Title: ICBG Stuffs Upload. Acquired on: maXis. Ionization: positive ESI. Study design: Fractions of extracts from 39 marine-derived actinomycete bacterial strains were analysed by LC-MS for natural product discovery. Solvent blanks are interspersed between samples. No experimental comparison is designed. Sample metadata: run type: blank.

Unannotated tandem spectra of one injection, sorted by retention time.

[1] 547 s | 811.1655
| m/z (Th) | Height |
| --- | --- |
| 811.1633 | 999 |
| 809.5516 | 143 |
| 809.5427 | 127 |
| 809.5298 | 177 |
| 808.6008 | 133 |
| 478.9382 | 135 |
| 477.3859 | 160 |
| 476.3723 | 160 |
| 422.3387 | 125 |
| 421.3369 | 235 |
| 420.3411 | 156 |
| 418.2797 | 125 |
| 416.2739 | 208 |
| 415.2678 | 179 |
| 414.2735 | 218 |
| 413.2624 | 303 |
| 393.2988 | 212 |
| 383.3592 | 212 |
| 382.3453 | 164 |
| 371.1245 | 129 |
| 335.1266 | 120 |
| 146.9805 | 116 |

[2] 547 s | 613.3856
| m/z (Th) | Height |
| --- | --- |
| 611.5833 | 247 |
| 611.4470 | 320 |
| 610.5544 | 354 |
| 610.4915 | 306 |
| 548.6655 | 291 |
| 480.5061 | 402 |
| 351.0774 | 325 |
| 343.0649 | 267 |
| 342.9922 | 601 |
| 311.2932 | 349 |
| 307.0938 | 364 |
| 284.2641 | 892 |
| 283.2610 | 999 |
| 279.0895 | 267 |
| 268.3164 | 267 |
| 256.9592 | 247 |
| 256.2445 | 286 |
| 238.9645 | 247 |
| 218.9536 | 286 |
| 167.9868 | 267 |
| 150.0385 | 296 |
| 106.0380 | 291 |

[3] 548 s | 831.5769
| m/z (Th) | Height |
| --- | --- |
| 828.1999 | 73 |
| 497.3716 | 159 |
| 496.3589 | 238 |
| 491.1902 | 84 |
| 442.2982 | 226 |
| 441.2986 | 934 |
| 439.2930 | 117 |
| 415.2710 | 94 |
| 414.2690 | 294 |
| 413.2665 | 999 |
| 410.2721 | 97 |
| 383.3515 | 93 |
| 382.3517 | 137 |
| 379.0786 | 72 |
| 360.3251 | 86 |
| 301.1396 | 234 |
| 284.9747 | 93 |
| 267.9644 | 105 |
| 266.9565 | 260 |
| 249.9634 | 73 |
| 248.9442 | 142 |
| 222.9699 | 146 |

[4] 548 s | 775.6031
| m/z (Th) | Height |
| --- | --- |
| 773.5254 | 91 |
| 772.5081 | 77 |
| 579.0023 | 56 |
| 442.3055 | 88 |
| 441.2985 | 166 |
| 439.2674 | 95 |
| 438.2657 | 308 |
| 413.2688 | 52 |
| 412.2820 | 144 |
| 411.2719 | 395 |
| 410.2726 | 999 |
| 408.2604 | 205 |
| 393.2768 | 116 |
| 392.2603 | 238 |
| 390.2384 | 61 |
| 386.2418 | 68 |
| 386.1790 | 53 |
| 385.1716 | 64 |
| 355.0604 | 63 |
| 315.1622 | 54 |
| 297.1262 | 52 |
| 149.0477 | 67 |

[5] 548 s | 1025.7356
| m/z (Th) | Height |
| --- | --- |
| 1025.7345 | 999 |
| 1024.1228 | 208 |
| 1023.2314 | 78 |
| 1023.1240 | 179 |
| 1022.2208 | 63 |
| 1022.1574 | 55 |
| 882.9478 | 45 |
| 858.8773 | 46 |
| 686.4611 | 73 |
| 671.9907 | 46 |
| 651.0027 | 55 |
| 631.1618 | 67 |
| 621.4085 | 54 |
| 562.4681 | 49 |
| 511.4299 | 45 |
| 386.0738 | 51 |
| 383.3554 | 47 |
| 381.9823 | 51 |
| 364.3146 | 64 |
| 357.3158 | 69 |
| 338.3340 | 47 |
| 164.1434 | 49 |

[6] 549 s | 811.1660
| m/z (Th) | Height |
| --- | --- |
| 809.5670 | 734 |
| 809.2023 | 435 |
| 808.5979 | 381 |
| 808.5454 | 578 |
| 763.5134 | 367 |
| 536.9614 | 496 |
| 534.9473 | 524 |
| 476.4069 | 700 |
| 476.3728 | 714 |
| 423.3446 | 449 |
| 422.3375 | 354 |
| 419.3809 | 680 |
| 415.2556 | 401 |
| 413.2697 | 999 |
| 402.3107 | 374 |
| 366.1196 | 394 |
| 304.7020 | 422 |
| 269.2521 | 381 |
| 237.0796 | 401 |
| 149.0465 | 347 |
| 138.8375 | 347 |
| 117.0930 | 347 |

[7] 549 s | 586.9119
| m/z (Th) | Height |
| --- | --- |
| 585.4008 | 646 |
| 556.2290 | 450 |
| 456.4022 | 656 |
| 451.2039 | 480 |
| 427.1471 | 450 |
| 410.2715 | 568 |
| 400.9844 | 470 |
| 343.0281 | 490 |
| 339.0943 | 490 |
| 309.3262 | 696 |
| 289.1205 | 480 |
| 264.8742 | 627 |
| 260.1860 | 774 |
| 257.0983 | 519 |
| 250.2168 | 460 |
| 238.9678 | 696 |
| 236.9664 | 588 |
| 228.0677 | 450 |
| 226.2515 | 529 |
| 216.1177 | 470 |
| 189.0838 | 460 |
| 105.0322 | 999 |

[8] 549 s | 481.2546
| m/z (Th) | Height |
| --- | --- |
| 481.2541 | 524 |
| 441.3092 | 431 |
| 412.2870 | 431 |
| 410.2672 | 999 |
| 408.2549 | 337 |
| 392.2473 | 443 |
| 390.2578 | 412 |
| 389.2254 | 393 |
| 301.1403 | 537 |
| 283.7985 | 356 |
| 238.9171 | 331 |
| 226.0213 | 325 |
| 224.0704 | 462 |
| 190.0420 | 325 |
| 189.0127 | 437 |
| 185.0020 | 331 |
| 169.9855 | 575 |
| 164.1408 | 350 |
| 144.9961 | 381 |
| 128.9586 | 549 |
| 126.9554 | 337 |
| 101.9610 | 362 |

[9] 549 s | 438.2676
| m/z (Th) | Height |
| --- | --- |
| 411.2727 | 296 |
| 410.2690 | 999 |
| 409.2533 | 208 |
| 408.3029 | 231 |
| 408.2549 | 550 |
| 406.2202 | 213 |
| 392.2708 | 197 |
| 390.2429 | 202 |
| 290.1074 | 208 |
| 256.0982 | 449 |
| 188.0013 | 205 |
| 172.0087 | 252 |
| 156.0158 | 189 |
| 149.0230 | 189 |
| 144.9559 | 298 |
| 141.9916 | 335 |
| 131.9717 | 314 |
| 128.9613 | 400 |
| 127.9790 | 215 |
| 125.9979 | 283 |
| 118.9419 | 189 |
| 100.0762 | 724 |

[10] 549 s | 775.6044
| m/z (Th) | Height |
| --- | --- |
| 774.0392 | 57 |
| 773.5547 | 61 |
| 773.5164 | 55 |
| 772.5344 | 72 |
| 441.2925 | 371 |
| 439.2752 | 57 |
| 438.2644 | 258 |
| 436.2708 | 47 |
| 413.2675 | 48 |
| 412.2769 | 54 |
| 411.2725 | 317 |
| 410.2713 | 999 |
| 409.2726 | 62 |
| 408.2596 | 153 |
| 393.2658 | 68 |
| 392.2585 | 195 |
| 390.2507 | 62 |
| 385.1792 | 54 |
| 337.8473 | 47 |
| 312.1554 | 52 |
| 225.0389 | 47 |
| 149.0244 | 57 |

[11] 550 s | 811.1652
| m/z (Th) | Height |
| --- | --- |
| 811.1550 | 999 |
| 809.5396 | 168 |
| 809.1884 | 97 |
| 809.0586 | 131 |
| 774.9945 | 104 |
| 688.7787 | 101 |
| 684.0016 | 99 |
| 651.4179 | 123 |
| 476.3845 | 124 |
| 475.1826 | 133 |
| 442.2975 | 129 |
| 424.3213 | 104 |
| 417.2754 | 111 |
| 416.2849 | 97 |
| 413.2679 | 106 |
| 393.2897 | 114 |
| 382.3412 | 133 |
| 368.1155 | 94 |
| 360.3248 | 102 |
| 359.0233 | 104 |
| 349.2055 | 94 |
| 133.0924 | 101 |

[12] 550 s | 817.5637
| m/z (Th) | Height |
| --- | --- |
| 815.5662 | 135 |
| 815.1567 | 316 |
| 814.1490 | 380 |
| 801.0743 | 122 |
| 478.3771 | 170 |
| 433.2628 | 159 |
| 429.2850 | 232 |
| 428.3235 | 125 |
| 428.2812 | 589 |
| 427.2808 | 864 |
| 424.3538 | 120 |
| 424.3294 | 217 |
| 414.2656 | 415 |
| 413.2631 | 999 |
| 360.3135 | 135 |
| 343.0719 | 127 |
| 339.8715 | 122 |
| 301.1369 | 303 |
| 226.9606 | 140 |
| 189.1246 | 120 |
| 158.1510 | 122 |
| 105.0682 | 129 |

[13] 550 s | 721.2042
| m/z (Th) | Height |
| --- | --- |
| 721.2003 | 999 |
| 719.2546 | 185 |
| 719.2229 | 160 |
| 718.9950 | 179 |
| 718.8137 | 523 |
| 711.4274 | 172 |
| 687.4903 | 169 |
| 686.9951 | 179 |
| 590.1374 | 179 |
| 577.9031 | 239 |
| 557.2514 | 160 |
| 541.3721 | 160 |
| 536.0002 | 204 |
| 386.0303 | 185 |
| 385.1787 | 211 |
| 384.2586 | 160 |
| 329.1686 | 166 |
| 244.9912 | 160 |
| 239.1289 | 169 |
| 233.1705 | 166 |
| 227.0805 | 163 |
| 99.0803 | 169 |

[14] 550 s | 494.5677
| m/z (Th) | Height |
| --- | --- |
| 494.5645 | 999 |
| 492.4654 | 120 |
| 491.3578 | 100 |
| 482.5214 | 100 |
| 426.8096 | 111 |
| 334.8133 | 100 |
| 312.9481 | 109 |
| 298.3454 | 98 |
| 272.3111 | 111 |
| 270.3171 | 129 |
| 268.2966 | 133 |
| 261.0441 | 131 |
| 242.2883 | 113 |
| 222.9732 | 153 |
| 207.0762 | 95 |
| 172.1511 | 100 |
| 171.0779 | 98 |
| 158.1571 | 115 |
| 147.9632 | 109 |
| 114.0914 | 131 |
| 94.0667 | 131 |
| 67.0962 | 113 |

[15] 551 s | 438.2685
| m/z (Th) | Height |
| --- | --- |
| 411.2812 | 296 |
| 410.2689 | 999 |
| 409.2598 | 222 |
| 408.2560 | 970 |
| 406.2379 | 190 |
| 390.2450 | 188 |
| 388.2263 | 255 |
| 268.0956 | 185 |
| 251.0947 | 290 |
| 224.0692 | 200 |
| 158.9728 | 190 |
| 157.9920 | 179 |
| 145.9930 | 188 |
| 142.9744 | 186 |
| 130.9638 | 204 |
| 128.9627 | 226 |
| 127.9775 | 304 |
| 113.9643 | 290 |
| 102.9518 | 186 |
| 101.9637 | 183 |
| 100.0763 | 856 |
| 89.9633 | 263 |

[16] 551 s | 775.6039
| m/z (Th) | Height |
| --- | --- |
| 773.5842 | 42 |
| 773.5376 | 57 |
| 772.5126 | 66 |
| 733.4586 | 43 |
| 443.2956 | 40 |
| 442.3008 | 89 |
| 441.2960 | 619 |
| 439.2807 | 56 |
| 439.2719 | 78 |
| 438.2669 | 219 |
| 412.2692 | 104 |
| 411.2739 | 420 |
| 410.2697 | 999 |
| 408.2636 | 164 |
| 393.2638 | 88 |
| 392.2622 | 280 |
| 390.2378 | 55 |
| 365.1952 | 47 |
| 360.3214 | 45 |
| 268.1273 | 45 |
| 225.0449 | 52 |
| 180.0001 | 44 |

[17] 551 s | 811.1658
| m/z (Th) | Height |
| --- | --- |
| 811.1597 | 999 |
| 809.5309 | 152 |
| 662.2573 | 83 |
| 630.3519 | 77 |
| 608.1209 | 83 |
| 507.3094 | 92 |
| 478.3983 | 85 |
| 477.4028 | 77 |
| 476.3936 | 229 |
| 475.1419 | 77 |
| 393.3391 | 95 |
| 393.2959 | 122 |
| 299.0633 | 81 |
| 271.7667 | 81 |
| 265.9405 | 72 |
| 257.2063 | 80 |
| 254.1952 | 77 |
| 250.0780 | 74 |
| 229.1467 | 97 |
| 158.9698 | 72 |
| 144.1209 | 83 |
| 127.0726 | 89 |

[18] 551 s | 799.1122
| m/z (Th) | Height |
| --- | --- |
| 799.1069 | 298 |
| 797.5149 | 105 |
| 797.3884 | 67 |
| 797.2199 | 88 |
| 797.1069 | 516 |
| 797.0197 | 104 |
| 796.5159 | 72 |
| 796.3134 | 59 |
| 796.2264 | 170 |
| 795.2626 | 71 |
| 795.2107 | 138 |
| 463.3058 | 72 |
| 414.2669 | 93 |
| 413.2666 | 999 |
| 397.0429 | 70 |
| 393.2977 | 83 |
| 382.3488 | 66 |
| 360.3097 | 65 |
| 301.1405 | 116 |
| 172.1514 | 227 |
| 166.0952 | 61 |
| 149.0317 | 61 |

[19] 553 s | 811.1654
| m/z (Th) | Height |
| --- | --- |
| 811.1611 | 999 |
| 809.5544 | 160 |
| 783.5214 | 119 |
| 781.4800 | 131 |
| 635.0742 | 123 |
| 580.2245 | 148 |
| 513.3247 | 143 |
| 476.9256 | 116 |
| 476.3927 | 479 |
| 465.8050 | 116 |
| 442.3056 | 196 |
| 441.3242 | 123 |
| 436.9631 | 160 |
| 381.7103 | 143 |
| 374.0415 | 119 |
| 348.0104 | 116 |
| 327.2598 | 131 |
| 321.3122 | 119 |
| 301.0580 | 167 |
| 283.0232 | 131 |
| 280.0504 | 126 |
| 193.1051 | 126 |

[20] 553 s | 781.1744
| m/z (Th) | Height |
| --- | --- |
| 781.1760 | 547 |
| 779.5646 | 80 |
| 779.5060 | 81 |
| 779.1906 | 92 |
| 778.5746 | 86 |
| 777.5732 | 112 |
| 721.1051 | 72 |
| 565.1408 | 83 |
| 443.3091 | 121 |
| 442.3456 | 80 |
| 442.2967 | 473 |
| 441.2947 | 999 |
| 418.2728 | 96 |
| 413.2667 | 244 |
| 411.2765 | 90 |
| 410.2603 | 81 |
| 393.2952 | 336 |
| 389.3273 | 85 |
| 386.8555 | 73 |
| 382.1610 | 68 |
| 315.1608 | 101 |
| 226.9538 | 87 |

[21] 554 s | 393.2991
| m/z (Th) | Height |
| --- | --- |
| 393.2956 | 152 |
| 383.2349 | 106 |
| 356.2080 | 100 |
| 343.2235 | 94 |
| 329.1764 | 189 |
| 322.2683 | 112 |
| 311.1782 | 181 |
| 309.3185 | 108 |
| 309.1611 | 98 |
| 240.1790 | 98 |
| 229.1621 | 94 |
| 224.1029 | 90 |
| 185.0156 | 106 |
| 184.0135 | 92 |
| 167.0345 | 96 |
| 160.0122 | 104 |
| 150.0262 | 239 |
| 149.0238 | 999 |
| 126.8501 | 110 |
| 121.0293 | 298 |
| 96.9936 | 108 |
| 95.0840 | 102 |

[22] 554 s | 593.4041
| m/z (Th) | Height |
| --- | --- |
| 593.3990 | 999 |
| 591.6064 | 152 |
| 591.4102 | 134 |
| 590.6053 | 211 |
| 540.3234 | 112 |
| 481.2771 | 155 |
| 461.3228 | 114 |
| 460.3221 | 173 |
| 388.9456 | 106 |
| 369.1364 | 134 |
| 356.0804 | 106 |
| 321.3134 | 118 |
| 268.2515 | 102 |
| 237.0835 | 140 |
| 216.9400 | 114 |
| 210.2220 | 118 |
| 173.8042 | 110 |
| 149.0435 | 209 |
| 140.1529 | 102 |
| 136.0428 | 108 |
| 133.0916 | 116 |
| 118.1260 | 114 |

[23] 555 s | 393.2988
| m/z (Th) | Height |
| --- | --- |
| 368.3487 | 139 |
| 355.0116 | 122 |
| 328.9489 | 153 |
| 289.1543 | 130 |
| 281.1629 | 122 |
| 244.0649 | 130 |
| 223.0655 | 128 |
| 207.1794 | 139 |
| 198.0856 | 122 |
| 186.9108 | 128 |
| 183.9918 | 125 |
| 174.9804 | 122 |
| 160.9945 | 142 |
| 150.0295 | 128 |
| 149.1290 | 175 |
| 149.0230 | 999 |
| 147.0697 | 136 |
| 143.9755 | 136 |
| 141.0298 | 117 |
| 126.9793 | 158 |
| 120.9848 | 169 |
| 93.0743 | 128 |

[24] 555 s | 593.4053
| m/z (Th) | Height |
| --- | --- |
| 593.4001 | 999 |
| 578.5922 | 172 |
| 539.4451 | 184 |
| 488.1202 | 200 |
| 481.2742 | 259 |
| 460.3109 | 278 |
| 452.2915 | 156 |
| 411.2805 | 284 |
| 409.2922 | 162 |
| 383.3397 | 156 |
| 361.3450 | 178 |
| 357.3194 | 159 |
| 338.3412 | 175 |
| 310.3192 | 181 |
| 266.9989 | 159 |
| 266.1062 | 184 |
| 258.3143 | 175 |
| 253.2516 | 165 |
| 252.2337 | 159 |
| 194.0512 | 169 |
| 149.0493 | 178 |
| 123.1144 | 169 |

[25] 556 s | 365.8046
| m/z (Th) | Height |
| --- | --- |
| 327.8607 | 725 |
| 316.9465 | 806 |
| 303.1627 | 999 |
| 300.9234 | 725 |
| 275.1934 | 725 |
| 260.1039 | 919 |
| 226.9010 | 822 |
| 225.1253 | 919 |
| 224.1388 | 870 |
| 211.0266 | 806 |
| 211.0064 | 854 |
| 205.0982 | 725 |
| 193.0857 | 854 |
| 184.1726 | 854 |
| 184.0334 | 822 |
| 184.0134 | 919 |
| 179.9790 | 967 |
| 173.1389 | 854 |
| 171.0130 | 919 |
| 161.9800 | 967 |
| 133.0398 | 870 |
| 130.9643 | 902 |

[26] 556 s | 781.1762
| m/z (Th) | Height |
| --- | --- |
| 781.1715 | 305 |
| 777.5636 | 97 |
| 737.4326 | 82 |
| 523.9435 | 82 |
| 447.2522 | 81 |
| 443.3096 | 166 |
| 442.3452 | 77 |
| 442.2994 | 397 |
| 441.2986 | 999 |
| 439.2793 | 81 |
| 418.2648 | 252 |
| 417.6577 | 80 |
| 411.2646 | 126 |
| 400.2590 | 96 |
| 394.2537 | 103 |
| 393.3104 | 117 |
| 315.1530 | 84 |
| 298.8642 | 78 |
| 185.1588 | 82 |
| 172.0130 | 95 |
| 171.0159 | 81 |
| 159.0326 | 85 |

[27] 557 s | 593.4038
| m/z (Th) | Height |
| --- | --- |
| 593.4028 | 999 |
| 591.5941 | 153 |
| 590.6114 | 124 |
| 550.1960 | 171 |
| 526.8148 | 120 |
| 520.5807 | 131 |
| 482.2770 | 122 |
| 448.0094 | 122 |
| 420.3195 | 115 |
| 411.2863 | 122 |
| 385.9838 | 126 |
| 361.0162 | 201 |
| 344.9900 | 122 |
| 313.2227 | 185 |
| 274.8702 | 129 |
| 267.9289 | 115 |
| 189.0208 | 115 |
| 179.1237 | 120 |
| 160.0472 | 138 |
| 148.8620 | 124 |
| 145.1230 | 122 |
| 100.9356 | 129 |

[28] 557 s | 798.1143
| m/z (Th) | Height |
| --- | --- |
| 798.1125 | 999 |
| 796.5229 | 310 |
| 796.3941 | 427 |
| 796.2159 | 534 |
| 795.2036 | 315 |
| 748.1409 | 321 |
| 720.0143 | 256 |
| 608.9062 | 310 |
| 538.0696 | 267 |
| 525.0911 | 256 |
| 487.2243 | 251 |
| 465.3176 | 251 |
| 456.1182 | 251 |
| 434.8623 | 299 |
| 418.1780 | 256 |
| 396.2908 | 267 |
| 360.3376 | 251 |
| 336.7958 | 256 |
| 266.0250 | 251 |
| 247.1781 | 251 |
| 186.9027 | 283 |
| 180.8176 | 262 |

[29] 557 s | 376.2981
| m/z (Th) | Height |
| --- | --- |
| 367.3113 | 569 |
| 357.3321 | 569 |
| 335.1686 | 591 |
| 328.2316 | 623 |
| 328.0587 | 677 |
| 318.1725 | 559 |
| 301.8692 | 634 |
| 276.8746 | 601 |
| 272.1506 | 655 |
| 265.0335 | 569 |
| 260.8901 | 569 |
| 252.8688 | 999 |
| 232.8611 | 601 |
| 223.8650 | 623 |
| 207.1851 | 655 |
| 201.0181 | 601 |
| 198.1575 | 623 |
| 189.1410 | 623 |
| 184.1725 | 548 |
| 184.0588 | 580 |
| 135.0796 | 644 |
| 125.0003 | 559 |

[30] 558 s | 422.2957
| m/z (Th) | Height |
| --- | --- |
| 413.3335 | 89 |
| 412.3072 | 527 |
| 396.3159 | 135 |
| 395.3011 | 330 |
| 394.3001 | 999 |
| 394.0181 | 111 |
| 393.2925 | 121 |
| 392.2821 | 438 |
| 390.2654 | 83 |
| 377.2909 | 125 |
| 376.2853 | 451 |
| 375.2642 | 113 |
| 374.2693 | 241 |
| 337.1770 | 89 |
| 308.1927 | 115 |
| 296.1927 | 125 |
| 295.1769 | 76 |
| 240.1265 | 106 |
| 224.1319 | 85 |
| 216.0874 | 88 |
| 212.1044 | 104 |
| 149.0428 | 96 |

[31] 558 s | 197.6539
| m/z (Th) | Height |
| --- | --- |
| 194.0890 | 820 |
| 192.0510 | 500 |
| 189.0701 | 424 |
| 188.0591 | 396 |
| 184.1024 | 519 |
| 182.0953 | 537 |
| 179.9417 | 481 |
| 178.9162 | 481 |
| 170.0782 | 462 |
| 168.9179 | 773 |
| 160.9441 | 452 |
| 153.0247 | 443 |
| 146.0083 | 434 |
| 138.9546 | 424 |
| 133.9772 | 443 |
| 132.9068 | 999 |
| 128.0060 | 434 |
| 126.0228 | 471 |
| 119.0104 | 443 |
| 100.0566 | 500 |
| 96.9877 | 415 |
| 96.0851 | 396 |

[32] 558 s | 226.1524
| m/z (Th) | Height |
| --- | --- |
| 212.0981 | 442 |
| 211.1277 | 403 |
| 207.1537 | 403 |
| 204.0233 | 403 |
| 203.1041 | 490 |
| 195.0906 | 403 |
| 186.0799 | 519 |
| 185.8955 | 451 |
| 184.1213 | 432 |
| 172.0887 | 451 |
| 171.1119 | 519 |
| 170.0860 | 394 |
| 159.0251 | 528 |
| 153.1034 | 394 |
| 151.0095 | 567 |
| 138.0516 | 557 |
| 116.9704 | 557 |
| 115.9682 | 442 |
| 111.9671 | 375 |
| 101.9490 | 375 |
| 98.9549 | 375 |
| 96.9877 | 999 |

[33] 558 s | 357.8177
| m/z (Th) | Height |
| --- | --- |
| 334.0464 | 279 |
| 295.0164 | 252 |
| 280.1577 | 289 |
| 266.9048 | 273 |
| 263.8760 | 315 |
| 262.8466 | 294 |
| 244.1224 | 289 |
| 234.9412 | 294 |
| 232.1183 | 252 |
| 212.0301 | 289 |
| 210.2301 | 263 |
| 207.1597 | 999 |
| 202.1731 | 268 |
| 198.1527 | 589 |
| 196.9371 | 273 |
| 196.8785 | 294 |
| 159.0226 | 337 |
| 146.9420 | 300 |
| 139.1143 | 268 |
| 117.0672 | 273 |
| 91.9117 | 347 |
| 71.0068 | 279 |

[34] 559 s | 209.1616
| m/z (Th) | Height |
| --- | --- |
| 201.0491 | 419 |
| 189.0510 | 435 |
| 188.0623 | 653 |
| 186.9371 | 403 |
| 184.0692 | 588 |
| 183.9568 | 427 |
| 180.0737 | 403 |
| 178.0406 | 459 |
| 173.9352 | 403 |
| 169.0529 | 403 |
| 168.9392 | 411 |
| 168.9211 | 532 |
| 166.0621 | 548 |
| 158.9273 | 459 |
| 147.1011 | 427 |
| 139.0392 | 475 |
| 132.9000 | 403 |
| 126.0675 | 395 |
| 117.0543 | 451 |
| 114.9918 | 451 |
| 110.1029 | 475 |
| 109.9919 | 999 |

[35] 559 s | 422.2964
| m/z (Th) | Height |
| --- | --- |
| 413.3125 | 159 |
| 412.3094 | 396 |
| 396.3051 | 126 |
| 395.2990 | 287 |
| 394.2966 | 999 |
| 393.2851 | 175 |
| 392.2848 | 540 |
| 390.2613 | 135 |
| 377.3373 | 91 |
| 377.2895 | 108 |
| 376.2859 | 543 |
| 375.2769 | 123 |
| 374.2751 | 303 |
| 337.1779 | 88 |
| 326.3897 | 77 |
| 320.9771 | 75 |
| 308.1884 | 97 |
| 294.1740 | 134 |
| 261.8803 | 75 |
| 258.1380 | 72 |
| 240.1317 | 98 |
| 152.0399 | 74 |

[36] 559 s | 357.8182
| m/z (Th) | Height |
| --- | --- |
| 348.2552 | 306 |
| 332.1700 | 279 |
| 314.0116 | 301 |
| 289.8072 | 279 |
| 280.1668 | 295 |
| 227.1076 | 333 |
| 225.2655 | 354 |
| 207.1585 | 999 |
| 205.9049 | 338 |
| 205.0071 | 301 |
| 202.8547 | 290 |
| 198.1529 | 542 |
| 189.1491 | 494 |
| 188.9689 | 295 |
| 186.9218 | 317 |
| 180.0910 | 306 |
| 174.8941 | 301 |
| 167.1117 | 285 |
| 158.9283 | 274 |
| 156.0328 | 279 |
| 148.9930 | 290 |
| 140.8929 | 311 |

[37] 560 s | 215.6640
| m/z (Th) | Height |
| --- | --- |
| 206.9476 | 511 |
| 202.0851 | 488 |
| 192.0234 | 455 |
| 187.8962 | 488 |
| 172.9322 | 644 |
| 167.0629 | 710 |
| 166.9909 | 611 |
| 160.9012 | 444 |
| 159.1179 | 633 |
| 158.9343 | 611 |
| 156.0104 | 466 |
| 152.0387 | 488 |
| 150.9899 | 511 |
| 148.1230 | 644 |
| 139.9857 | 555 |
| 137.0581 | 599 |
| 133.9693 | 533 |
| 130.9473 | 522 |
| 116.9639 | 999 |
| 113.9653 | 466 |
| 111.9713 | 533 |
| 110.0043 | 621 |

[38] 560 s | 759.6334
| m/z (Th) | Height |
| --- | --- |
| 757.5018 | 92 |
| 736.4986 | 72 |
| 716.4988 | 128 |
| 675.1125 | 90 |
| 504.1975 | 79 |
| 461.2968 | 80 |
| 454.0185 | 72 |
| 441.3130 | 145 |
| 440.3055 | 229 |
| 427.2830 | 156 |
| 423.2910 | 139 |
| 422.2917 | 999 |
| 421.3310 | 91 |
| 413.2999 | 127 |
| 412.3124 | 262 |
| 395.3024 | 265 |
| 394.2993 | 896 |
| 377.2908 | 192 |
| 376.2900 | 327 |
| 338.3448 | 90 |
| 316.2318 | 81 |
| 300.9233 | 79 |

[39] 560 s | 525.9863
| m/z (Th) | Height |
| --- | --- |
| 524.3611 | 333 |
| 524.1574 | 231 |
| 493.4150 | 223 |
| 482.3865 | 223 |
| 462.8911 | 235 |
| 413.9638 | 231 |
| 410.2892 | 252 |
| 391.0829 | 223 |
| 376.2883 | 268 |
| 358.3187 | 305 |
| 357.8127 | 532 |
| 357.3188 | 999 |
| 313.2228 | 248 |
| 305.7962 | 252 |
| 287.9821 | 227 |
| 278.1801 | 300 |
| 248.8973 | 223 |
| 216.1748 | 487 |
| 206.7940 | 223 |
| 189.1466 | 366 |
| 186.9462 | 240 |
| 154.9790 | 223 |

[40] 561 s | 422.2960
| m/z (Th) | Height |
| --- | --- |
| 416.3947 | 78 |
| 413.3091 | 82 |
| 412.3126 | 267 |
| 395.3042 | 394 |
| 394.2968 | 999 |
| 393.2890 | 120 |
| 392.2834 | 268 |
| 390.2675 | 84 |
| 377.2884 | 101 |
| 376.2921 | 379 |
| 374.2738 | 236 |
| 321.8825 | 99 |
| 310.8272 | 78 |
| 302.3703 | 75 |
| 294.1720 | 77 |
| 270.9218 | 74 |
| 234.1281 | 74 |
| 223.0565 | 78 |
| 216.0903 | 90 |
| 198.0819 | 123 |
| 174.9909 | 70 |
| 161.0197 | 72 |

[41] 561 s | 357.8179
| m/z (Th) | Height |
| --- | --- |
| 341.0714 | 329 |
| 294.0845 | 288 |
| 287.1526 | 306 |
| 250.1222 | 335 |
| 241.9508 | 288 |
| 239.9353 | 317 |
| 218.8858 | 306 |
| 218.0982 | 329 |
| 217.1683 | 359 |
| 216.1630 | 611 |
| 207.1633 | 999 |
| 206.7611 | 282 |
| 200.9447 | 306 |
| 198.0016 | 311 |
| 192.8813 | 311 |
| 189.1465 | 364 |
| 149.0962 | 335 |
| 149.0513 | 323 |
| 132.9572 | 294 |
| 129.0248 | 300 |
| 116.0624 | 294 |
| 109.1010 | 288 |

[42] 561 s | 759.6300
| m/z (Th) | Height |
| --- | --- |
| 734.5301 | 208 |
| 717.5005 | 186 |
| 716.4949 | 154 |
| 654.2432 | 116 |
| 592.0957 | 122 |
| 556.4195 | 120 |
| 550.5952 | 122 |
| 440.3000 | 222 |
| 427.2833 | 231 |
| 426.3308 | 210 |
| 423.3056 | 186 |
| 422.2940 | 999 |
| 412.3155 | 188 |
| 402.1349 | 126 |
| 395.3030 | 400 |
| 394.2934 | 815 |
| 377.2974 | 143 |
| 376.2876 | 257 |
| 344.2849 | 130 |
| 326.8532 | 152 |
| 249.0541 | 135 |
| 166.0236 | 128 |

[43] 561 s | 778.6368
| m/z (Th) | Height |
| --- | --- |
| 775.5125 | 81 |
| 623.3328 | 78 |
| 501.7135 | 79 |
| 442.3045 | 145 |
| 441.3592 | 151 |
| 441.2972 | 999 |
| 440.2793 | 179 |
| 439.2787 | 118 |
| 438.2761 | 90 |
| 412.2864 | 107 |
| 411.3238 | 85 |
| 411.2654 | 165 |
| 410.2716 | 260 |
| 408.3170 | 81 |
| 388.2254 | 76 |
| 357.8081 | 96 |
| 341.2257 | 79 |
| 297.1409 | 107 |
| 216.0299 | 75 |
| 202.8292 | 75 |
| 189.0235 | 78 |
| 188.0155 | 75 |

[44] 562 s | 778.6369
| m/z (Th) | Height |
| --- | --- |
| 739.0424 | 141 |
| 716.8857 | 122 |
| 620.5261 | 143 |
| 610.1138 | 115 |
| 597.2260 | 120 |
| 583.8077 | 120 |
| 523.1335 | 127 |
| 477.8943 | 113 |
| 443.3017 | 321 |
| 442.3014 | 272 |
| 441.2978 | 999 |
| 439.2907 | 235 |
| 412.1695 | 111 |
| 411.2778 | 136 |
| 410.2707 | 344 |
| 392.2610 | 164 |
| 376.2879 | 224 |
| 361.3374 | 120 |
| 360.3515 | 120 |
| 331.2212 | 115 |
| 315.1518 | 125 |
| 236.0610 | 122 |

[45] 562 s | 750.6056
| m/z (Th) | Height |
| --- | --- |
| 749.0059 | 116 |
| 737.3730 | 131 |
| 644.3176 | 120 |
| 637.3058 | 109 |
| 529.9549 | 111 |
| 445.4792 | 111 |
| 415.2790 | 118 |
| 414.2686 | 320 |
| 413.2669 | 999 |
| 411.3020 | 122 |
| 394.2941 | 120 |
| 386.1713 | 127 |
| 353.0398 | 118 |
| 348.3776 | 127 |
| 346.9243 | 134 |
| 345.1747 | 113 |
| 310.9921 | 134 |
| 302.1664 | 160 |
| 301.1409 | 229 |
| 282.9041 | 111 |
| 262.8175 | 140 |
| 171.0026 | 109 |

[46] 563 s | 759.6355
| m/z (Th) | Height |
| --- | --- |
| 615.4742 | 194 |
| 612.4786 | 194 |
| 583.3129 | 190 |
| 527.9244 | 198 |
| 515.0785 | 205 |
| 510.9980 | 224 |
| 493.2471 | 205 |
| 451.2846 | 220 |
| 441.3032 | 201 |
| 437.9236 | 231 |
| 427.2728 | 306 |
| 424.3446 | 253 |
| 423.2971 | 418 |
| 422.2923 | 522 |
| 417.3082 | 205 |
| 412.3166 | 421 |
| 401.2184 | 205 |
| 394.3005 | 999 |
| 377.3058 | 194 |
| 376.2934 | 459 |
| 369.1619 | 205 |
| 295.2109 | 220 |

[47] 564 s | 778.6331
| m/z (Th) | Height |
| --- | --- |
| 715.2361 | 124 |
| 693.3635 | 140 |
| 678.3401 | 137 |
| 634.6931 | 124 |
| 605.7748 | 155 |
| 594.8521 | 140 |
| 476.2742 | 137 |
| 474.9906 | 121 |
| 474.1805 | 124 |
| 443.2660 | 171 |
| 442.3090 | 221 |
| 442.2972 | 174 |
| 442.2863 | 345 |
| 441.2968 | 999 |
| 440.2943 | 229 |
| 410.2732 | 214 |
| 398.9897 | 158 |
| 319.1414 | 127 |
| 315.1542 | 132 |
| 311.1709 | 127 |
| 308.3362 | 129 |
| 269.2324 | 158 |

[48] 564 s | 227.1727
| m/z (Th) | Height |
| --- | --- |
| 222.1261 | 614 |
| 212.0909 | 638 |
| 211.9577 | 710 |
| 210.0859 | 541 |
| 198.1539 | 999 |
| 184.0808 | 530 |
| 180.9593 | 578 |
| 173.0472 | 722 |
| 169.0115 | 650 |
| 166.0586 | 939 |
| 163.1842 | 722 |
| 159.0325 | 662 |
| 156.0350 | 626 |
| 151.0412 | 650 |
| 141.0322 | 578 |
| 129.0768 | 674 |
| 129.0610 | 578 |
| 128.0780 | 746 |
| 116.9703 | 746 |
| 96.9857 | 674 |
| 90.0190 | 541 |
| 52.0428 | 554 |

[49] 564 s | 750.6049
| m/z (Th) | Height |
| --- | --- |
| 747.5564 | 154 |
| 699.5661 | 135 |
| 638.1694 | 119 |
| 574.3001 | 128 |
| 568.9660 | 121 |
| 548.2136 | 123 |
| 542.0898 | 126 |
| 450.1457 | 133 |
| 436.0281 | 147 |
| 415.2863 | 180 |
| 414.2766 | 361 |
| 413.3093 | 119 |
| 413.2629 | 999 |
| 348.0585 | 121 |
| 336.1064 | 119 |
| 302.1490 | 128 |
| 301.1414 | 183 |
| 284.9431 | 133 |
| 271.1051 | 119 |
| 133.0856 | 126 |
| 124.0838 | 161 |
| 47.9855 | 119 |

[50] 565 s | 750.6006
| m/z (Th) | Height |
| --- | --- |
| 697.0813 | 210 |
| 661.7877 | 249 |
| 652.0890 | 225 |
| 587.5086 | 239 |
| 585.1494 | 210 |
| 583.6255 | 205 |
| 573.7147 | 215 |
| 509.8483 | 306 |
| 463.9059 | 234 |
| 431.7747 | 306 |
| 428.0682 | 282 |
| 414.2611 | 287 |
| 413.2666 | 999 |
| 337.7893 | 210 |
| 318.6552 | 258 |
| 316.8865 | 234 |
| 310.7224 | 268 |
| 301.1331 | 416 |
| 295.8025 | 234 |
| 191.0191 | 201 |
| 189.0456 | 249 |
| 173.1311 | 282 |

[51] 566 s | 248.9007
| m/z (Th) | Height |
| --- | --- |
| 230.0147 | 606 |
| 216.1638 | 642 |
| 208.9435 | 714 |
| 207.1635 | 880 |
| 203.9332 | 856 |
| 201.9581 | 642 |
| 197.9458 | 725 |
| 196.9191 | 619 |
| 189.1465 | 619 |
| 185.9314 | 606 |
| 174.8911 | 606 |
| 173.0474 | 654 |
| 170.9351 | 999 |
| 167.9147 | 725 |
| 165.0490 | 595 |
| 164.1969 | 666 |
| 160.9062 | 619 |
| 149.9036 | 595 |
| 132.9000 | 868 |
| 128.9549 | 785 |
| 116.9505 | 738 |
| 112.0660 | 939 |

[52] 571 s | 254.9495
| m/z (Th) | Height |
| --- | --- |
| 239.9373 | 380 |
| 237.8853 | 329 |
| 234.9482 | 999 |
| 224.9909 | 412 |
| 217.9451 | 322 |
| 213.9201 | 535 |
| 209.9389 | 406 |
| 201.9260 | 580 |
| 190.8651 | 303 |
| 188.9715 | 374 |
| 186.9678 | 348 |
| 185.9249 | 400 |
| 184.9126 | 425 |
| 183.9051 | 831 |
| 178.9134 | 522 |
| 175.8969 | 354 |
| 168.9247 | 574 |
| 167.9377 | 348 |
| 165.9028 | 432 |
| 152.9867 | 329 |
| 149.9021 | 438 |
| 144.9888 | 335 |

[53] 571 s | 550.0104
| m/z (Th) | Height |
| --- | --- |
| 486.1757 | 270 |
| 485.2641 | 367 |
| 462.2665 | 265 |
| 454.9577 | 265 |
| 425.8326 | 255 |
| 419.9036 | 280 |
| 403.9631 | 260 |
| 387.2151 | 270 |
| 366.7930 | 301 |
| 359.9061 | 265 |
| 340.9171 | 245 |
| 268.0883 | 280 |
| 261.9606 | 255 |
| 249.8518 | 260 |
| 248.9160 | 275 |
| 235.8013 | 245 |
| 214.9119 | 245 |
| 133.9725 | 382 |
| 116.9660 | 270 |
| 115.9594 | 999 |
| 113.9665 | 454 |
| 95.0091 | 245 |

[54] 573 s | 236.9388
| m/z (Th) | Height |
| --- | --- |
| 234.9493 | 379 |
| 230.0024 | 289 |
| 223.0178 | 343 |
| 221.8701 | 301 |
| 219.9579 | 307 |
| 219.9314 | 319 |
| 216.9424 | 313 |
| 204.9477 | 301 |
| 200.9475 | 421 |
| 198.9326 | 349 |
| 188.9469 | 379 |
| 186.9348 | 518 |
| 185.9307 | 367 |
| 181.1358 | 277 |
| 168.9285 | 999 |
| 167.9201 | 578 |
| 163.9012 | 295 |
| 150.9190 | 373 |
| 149.9373 | 331 |
| 148.9177 | 295 |
| 133.8989 | 325 |
| 124.9669 | 283 |

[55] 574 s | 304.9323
| m/z (Th) | Height |
| --- | --- |
| 282.9059 | 197 |
| 263.9037 | 999 |
| 246.9154 | 192 |
| 246.8882 | 408 |
| 245.8898 | 403 |
| 238.8729 | 207 |
| 237.8750 | 456 |
| 233.0279 | 274 |
| 227.8826 | 864 |
| 226.8888 | 403 |
| 209.8716 | 375 |
| 208.8886 | 245 |
| 206.8992 | 221 |
| 197.8952 | 192 |
| 194.8743 | 202 |
| 183.9081 | 226 |
| 177.8697 | 202 |
| 172.8639 | 235 |
| 149.0439 | 211 |
| 134.9732 | 202 |
| 127.8912 | 216 |
| 109.0968 | 250 |

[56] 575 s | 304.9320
| m/z (Th) | Height |
| --- | --- |
| 270.9250 | 168 |
| 265.0010 | 165 |
| 264.9029 | 301 |
| 263.9051 | 999 |
| 255.8905 | 191 |
| 245.9179 | 217 |
| 245.8916 | 317 |
| 240.9342 | 162 |
| 237.8770 | 537 |
| 235.8685 | 155 |
| 231.9182 | 188 |
| 229.8784 | 200 |
| 227.8863 | 298 |
| 225.8806 | 168 |
| 220.8435 | 155 |
| 209.8695 | 537 |
| 197.8756 | 171 |
| 184.0079 | 165 |
| 180.8923 | 184 |
| 180.8719 | 175 |
| 177.8644 | 178 |
| 149.9434 | 162 |

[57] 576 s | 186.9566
| m/z (Th) | Height |
| --- | --- |
| 178.9187 | 284 |
| 168.9467 | 400 |
| 168.9261 | 346 |
| 167.8553 | 323 |
| 163.9547 | 400 |
| 160.9086 | 377 |
| 155.9582 | 300 |
| 152.9532 | 284 |
| 150.9116 | 369 |
| 134.9524 | 361 |
| 130.9540 | 261 |
| 126.9684 | 315 |
| 118.9701 | 269 |
| 118.9412 | 999 |
| 116.9337 | 307 |
| 115.9424 | 369 |
| 112.9517 | 284 |
| 111.9712 | 315 |
| 100.9324 | 346 |
| 99.0843 | 284 |
| 97.9967 | 361 |
| 97.9691 | 353 |

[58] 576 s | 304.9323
| m/z (Th) | Height |
| --- | --- |
| 290.9047 | 235 |
| 281.9140 | 227 |
| 265.9116 | 198 |
| 263.9017 | 999 |
| 256.8748 | 183 |
| 245.8937 | 679 |
| 237.8833 | 216 |
| 235.8868 | 183 |
| 227.8845 | 518 |
| 225.8922 | 198 |
| 209.8726 | 473 |
| 198.9315 | 194 |
| 194.9912 | 198 |
| 185.0315 | 216 |
| 182.8794 | 198 |
| 180.8873 | 268 |
| 177.9094 | 179 |
| 172.8458 | 198 |
| 167.0499 | 324 |
| 166.9730 | 205 |
| 144.8667 | 201 |
| 115.9853 | 179 |

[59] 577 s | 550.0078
| m/z (Th) | Height |
| --- | --- |
| 514.4285 | 525 |
| 486.4299 | 405 |
| 479.9348 | 396 |
| 476.9207 | 405 |
| 467.1143 | 422 |
| 458.3416 | 405 |
| 442.4874 | 370 |
| 425.7997 | 396 |
| 392.7399 | 379 |
| 390.3516 | 448 |
| 384.2860 | 482 |
| 361.0235 | 413 |
| 342.9209 | 439 |
| 308.1057 | 413 |
| 294.9136 | 422 |
| 262.9721 | 388 |
| 247.9945 | 431 |
| 232.9398 | 396 |
| 183.0758 | 370 |
| 166.9599 | 422 |
| 115.9593 | 999 |
| 113.9593 | 431 |

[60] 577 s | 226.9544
| m/z (Th) | Height |
| --- | --- |
| 191.9461 | 308 |
| 187.9424 | 283 |
| 185.9240 | 741 |
| 184.9709 | 320 |
| 181.9574 | 327 |
| 174.9775 | 295 |
| 168.9246 | 999 |
| 166.9601 | 327 |
| 165.9184 | 283 |
| 152.0962 | 396 |
| 150.9104 | 283 |
| 146.9201 | 346 |
| 141.9602 | 427 |
| 140.9683 | 283 |
| 138.9607 | 565 |
| 136.9579 | 333 |
| 128.9615 | 308 |
| 122.9689 | 283 |
| 120.9541 | 364 |
| 113.9619 | 314 |
| 105.9567 | 283 |
| 77.9300 | 383 |
